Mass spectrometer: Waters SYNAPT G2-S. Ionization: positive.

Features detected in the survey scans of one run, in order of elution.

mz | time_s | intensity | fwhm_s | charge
822.564 | 933 | 7.2e3 | 46 | -
769.551 | 933 | 5.4e3 | 17 | -
443.252 | 933 | 5.3e3 | 17 | -
335.072 | 933 | 4.9e3 | 21 | -
562.324 | 933 | 4.4e3 | 21 | -
579.291 | 933 | 4.0e3 | 21 | -
104.107 | 933 | 2.2e3 | 17 | -
287.236 | 937 | 7.8e3 | 25 | -
317.062 | 937 | 7.6e3 | 25 | -
612.256 | 937 | 7.2e3 | 17 | -
701.556 | 937 | 5.9e3 | 17 | -
441.238 | 937 | 4.8e3 | 21 | -
723.537 | 937 | 4.5e3 | 17 | -
806.493 | 937 | 4.4e3 | 37 | -
508.410 | 937 | 4.3e3 | 17 | -
627.289 | 937 | 4.0e3 | 21 | -
561.279 | 937 | 4.0e3 | 21 | -
429.319 | 937 | 3.1e3 | 17 | -
593.267 | 937 | 2.3e3 | 21 | -
106.050 | 942 | 7.5e3 | 17 | -
827.230 | 954 | 7.4e3 | 21 | -
770.326 | 954 | 7.0e3 | 21 | -
763.315 | 954 | 6.4e3 | 21 | -
761.575 | 954 | 5.8e3 | 25 | -
838.449 | 954 | 4.5e3 | 25 | -
827.911 | 954 | 4.3e3 | 21 | -
730.043 | 954 | 3.9e3 | 21 | -
769.054 | 954 | 3.5e3 | 21 | -
827.100 | 958 | 7.6e3 | 16 | -
799.425 | 958 | 7.4e3 | 21 | -
799.524 | 958 | 7.3e3 | 16 | -
799.379 | 958 | 7.1e3 | 21 | -
770.418 | 958 | 6.8e3 | 17 | -
840.495 | 958 | 6.7e3 | 34 | -
763.134 | 958 | 6.4e3 | 16 | -
827.715 | 958 | 6.4e3 | 21 | -
808.553 | 958 | 6.0e3 | 21 | 3
763.504 | 958 | 5.7e3 | 35 | -
826.791 | 958 | 5.6e3 | 16 | -
755.999 | 958 | 5.4e3 | 17 | -
